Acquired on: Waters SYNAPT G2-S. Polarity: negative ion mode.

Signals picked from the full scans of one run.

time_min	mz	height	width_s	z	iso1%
0.65	333.059	7.0e3	4	-	-
0.67	245.043	2.3e4	5	1	7
0.67	162.839	1.0e4	4	-	-
0.67	300.049	6.1e3	6	-	-
0.69	152.996	8.9e3	4	-	-
0.69	275.032	3.4e3	8	-	-
0.71	253.050	1.0e4	4	1	5
0.72	195.051	2.4e4	5	-	-
0.72	432.088	2.3e4	4	1	13
0.72	249.022	2.3e4	4	-	-
0.72	166.018	1.8e4	5	-	-
0.72	308.099	7.9e3	5	-	-
0.72	682.117	7.9e3	4	-	-
0.72	740.168	6.3e3	4	-	-
0.72	865.182	3.9e3	4	-	-
0.72	932.143	3.9e3	4	-	-
0.72	749.078	3.8e3	4	-	-
0.72	376.101	3.7e3	5	1	12
0.72	181.029	3.2e3	5	-	-
0.72	168.043	2.9e3	5	-	-
0.74	124.008	2.9e5	7	1	2
0.74	256.050	2.9e4	5	-	-
0.74	174.041	2.1e4	4	-	-
0.74	307.073	1.7e4	5	-	-
0.74	79.957	1.4e4	6	-	-
0.74	114.020	1.0e4	4	-	-
0.74	286.060	8.4e3	5	-	-
0.74	381.110	8.1e3	5	-	-
0.74	196.029	4.8e3	5	-	-
0.74	226.039	3.8e3	4	-	-
0.74	235.040	3.8e3	4	-	-
0.74	383.102	3.7e3	4	-	-
0.74	254.034	3.6e3	7	-	-
0.77	330.046	2.5e4	5	-	-
0.79	167.021	1.5e5	5	-	-
0.79	151.026	8.1e4	4	1	5
0.79	271.004	3.7e4	8	-	-
0.79	128.035	2.5e4	6	1	6
0.79	175.025	1.5e4	5	-	-
0.79	267.073	1.5e4	5	-	-
